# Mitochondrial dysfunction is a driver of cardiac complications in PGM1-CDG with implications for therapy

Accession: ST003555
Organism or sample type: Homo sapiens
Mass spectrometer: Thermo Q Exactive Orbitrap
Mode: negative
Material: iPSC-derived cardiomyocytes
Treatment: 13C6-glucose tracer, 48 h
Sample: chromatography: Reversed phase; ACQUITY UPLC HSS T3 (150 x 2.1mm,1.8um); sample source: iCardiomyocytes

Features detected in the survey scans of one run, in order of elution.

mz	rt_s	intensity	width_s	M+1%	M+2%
87.045	1910	1.7e7	10	-	-
130.944	1910	8.8e6	7	-	-
355.295	1910	4.6e6	10	20	-
159.122	1910	6.6e5	211	-	-
381.348	1912	1.5e6	13	26	-
441.370	1912	1.2e6	15	28	-
487.375	1912	1.1e6	14	23	-
254.371	1914	4.9e6	3	-	-
314.269	1915	4.9e5	12	-	-
486.391	1916	1.0e6	10	31	-
115.921	1916	1.8e7	9	-	-
329.248	1916	8.1e5	12	24	15
455.422	1916	6.9e5	16	27	-
130.944	1918	1.0e7	11	1	-
254.371	1918	4.7e6	6	-	-
457.401	1918	2.3e6	19	30	-
75.009	1918	9.5e5	21	-	-
286.427	1919	4.4e6	11	17	-
108.996	1919	1.7e6	211	-	-
285.421	1919	1.5e6	10	-	-
393.348	1920	3.3e6	9	26	-
439.318	1920	2.2e6	10	24	-
453.370	1920	1.4e6	16	25	-
328.285	1920	5.0e5	10	-	-
158.119	1922	7.5e6	118	-	-
473.360	1922	7.2e5	12	-	-
427.354	1922	5.1e5	17	28	-
257.239	1923	1.0e6	3	-	-
536.443	1923	4.9e5	9	33	-
87.045	1923	1.7e7	8	-	-
337.321	1923	4.7e6	12	23	-
397.343	1923	8.4e5	13	27	-
254.371	1924	4.4e6	13	-	-
87.009	1926	2.2e6	60	-	-
87.045	1926	1.7e7	5	-	-
130.944	1926	1.1e7	3	-	-
337.235	1926	1.8e6	12	19	-
701.593	1926	1.1e6	13	45	-
533.455	1926	6.3e5	9	32	-
414.358	1926	6.3e5	8	33	-
587.508	1927	6.6e6	13	35	7
511.474	1927	4.3e6	6	37	8
601.524	1927	1.9e6	13	46	-
315.253	1927	1.0e6	9	-	-
443.385	1927	9.4e5	41	-	-
214.071	1930	2.4e6	272	-	-
523.376	1930	1.6e6	21	31	-
499.331	1930	9.3e5	17	28	32
526.459	1930	8.7e5	12	28	-
539.370	1930	6.3e5	21	-	-
885.545	1931	1.2e6	36	52	-
75.009	1931	8.6e5	12	-	-
425.338	1932	8.9e5	16	26	-
585.511	1932	8.0e5	6	43	-
532.386	1933	1.0e6	16	36	-
87.045	1934	1.8e7	9	-	-
326.269	1934	9.1e5	9	20	-
115.921	1938	1.7e7	5	-	-
75.009	1938	8.0e5	3	-	-
433.356	1939	6.8e5	14	31	29
254.371	1939	3.9e6	7	-	-
432.385	1940	1.2e6	15	28	-
417.333	1941	7.7e5	14	22	-
112.002	1942	8.0e5	377	-	-
456.389	1943	1.2e6	18	-	-
339.301	1944	8.6e5	47	-	-
254.371	1945	3.5e6	160	-	-
531.474	1945	6.8e5	15	-	-
281.248	1946	1.7e7	14	20	2
299.270	1947	8.7e5	17	21	-
536.443	1947	6.4e5	10	35	-
457.401	1948	1.0e7	16	28	4
469.401	1948	2.0e6	10	33	-
469.438	1948	6.0e5	12	34	-
473.396	1948	5.4e5	16	-	-
341.316	1949	1.4e6	15	22	-
378.337	1949	1.3e6	16	-	-
325.322	1949	7.5e5	16	22	-
393.293	1949	5.9e5	29	-	-
401.338	1949	2.3e6	11	24	-
389.275	1950	9.8e5	4	29	-
407.300	1950	5.4e5	93	-	-
130.944	1950	1.3e7	17	1	-
345.282	1950	7.7e6	156	3	4
445.354	1950	2.3e6	94	21	6
369.240	1950	8.9e5	22	-	-
365.246	1951	1.2e7	10	21	55
331.266	1951	1.1e7	115	19	4
438.359	1951	3.8e6	17	29	5
362.266	1951	3.3e6	10	20	-
463.328	1951	1.4e6	137	26	-
417.322	1951	1.3e6	11	30	16
556.422	1951	1.3e6	9	39	93
659.546	1951	8.8e5	6	44	-
585.511	1951	6.7e5	6	41	-
417.285	1951	6.7e5	9	-	-
373.258	1951	5.9e5	5	-	-
87.045	1952	1.8e7	30	-	-
405.304	1952	1.4e7	192	-	-
375.274	1952	6.6e6	10	23	-
87.009	1952	2.3e6	126	-	-
611.526	1952	1.7e6	7	44	67
583.353	1952	1.5e6	113	37	12
91.040	1952	1.1e6	11	-	-
75.009	1952	8.7e5	5	-	-
255.226	1952	5.5e5	10	-	-
469.266	1952	5.2e5	21	-	-
329.269	1952	1.6e6	9	20	-
481.331	1952	5.5e5	48	34	-
505.375	1953	6.3e6	162	27	5
455.421	1953	1.7e6	10	32	-
697.438	1953	7.2e5	98	-	-
98.061	1953	5.1e5	20	-	-
419.319	1953	5.0e5	168	31	-
346.285	1953	1.4e6	28	9	-
534.464	1953	1.1e6	11	32	-
487.375	1953	9.0e5	17	30	21
353.316	1954	5.1e6	9	24	3
406.307	1954	2.8e6	190	-	-
394.332	1954	1.0e6	11	28	-
454.353	1954	8.7e5	14	38	-
415.306	1954	1.7e6	9	27	-
329.199	1954	7.3e5	9	23	-
130.944	1957	1.0e7	5	-	-
393.293	1957	5.0e5	48	-	-
492.406	1960	8.7e5	12	35	-
553.386	1960	2.6e6	17	32	5
538.395	1961	1.3e6	18	-	-
130.944	1961	1.0e7	12	-	-
395.364	1962	5.2e6	11	26	3
705.552	1962	7.8e5	94	-	-
455.385	1962	4.4e6	13	-	-
431.341	1962	7.0e5	14	31	-
87.045	1966	1.6e7	2	-	-
87.045	1968	1.6e7	3	-	-
115.921	1968	1.7e7	6	-	-
269.248	1968	2.2e6	16	21	-
123.012	1968	9.4e5	116	-	-
537.391	1971	4.3e6	18	-	-
279.244	1971	9.2e5	20	17	-
513.347	1971	1.5e6	19	-	-
335.270	1971	1.0e6	13	23	-
424.390	1971	8.5e5	17	28	-
75.009	1972	1.6e6	38	-	-
457.364	1973	6.4e5	24	25	-
466.438	1974	5.4e5	10	-	-
212.072	1975	1.4e6	3	-	-
346.285	1976	1.2e6	5	-	-
115.921	1976	1.6e7	7	-	-
156.103	1977	2.8e6	98	-	-
87.045	1978	1.7e7	20	-	-
115.921	1979	1.5e7	3	-	-
115.921	1980	1.4e7	5	-	-
469.438	1982	1.3e6	12	32	-
411.359	1985	5.4e5	14	28	-
471.380	1986	7.0e5	13	29	-
469.365	1991	6.5e5	32	27	-
115.921	1997	1.7e7	19	-	-
528.475	1997	3.4e6	25	30	5
346.286	1997	1.3e6	58	-	-
468.454	1998	1.0e6	30	34	-
369.348	1998	5.1e5	21	28	-
429.370	1998	1.5e6	23	25	-
75.009	1999	1.4e6	9	-	-
526.459	2000	1.3e6	14	34	-
492.406	2000	8.7e5	12	-	-
403.306	2000	6.8e5	21	24	-
87.045	2001	1.7e7	16	-	-
509.433	2005	5.6e5	22	31	-
392.364	2005	2.3e6	12	-	-
452.386	2006	3.7e6	12	27	3
87.045	2007	1.6e7	6	-	-
75.009	2007	1.0e6	5	-	-
393.367	2007	6.1e5	12	-	-
115.921	2010	1.8e7	12	-	-
331.266	2011	8.3e6	36	-	-
210.150	2011	5.1e6	84	-	-
87.046	2011	5.7e5	2	-	-
158.119	2012	6.7e6	97	-	-
87.045	2014	1.6e7	2	-	-
213.078	2014	6.0e6	369	-	-
75.009	2014	1.4e6	4	-	-
284.267	2014	4.1e6	3	-	-
214.071	2016	2.6e6	105	-	-
130.944	2018	1.0e7	8	-	-
564.475	2019	6.2e5	38	35	-
365.267	2020	1.0e6	19	22	-
381.259	2020	7.1e5	119	-	-
615.539	2020	2.3e6	12	39	7
629.555	2020	8.3e5	14	42	-
567.536	2021	9.1e5	8	39	-
130.944	2022	1.1e7	3	-	-
123.012	2022	1.1e6	79	-	-
112.052	2023	1.3e6	413	-	-
87.045	2025	1.6e7	3	-	-
130.944	2025	9.1e6	3	-	-
212.070	2026	4.9e5	9	-	-
75.009	2029	8.2e5	5	-	-
408.348	2029	7.9e5	11	27	-
453.370	2030	5.0e5	16	-	-
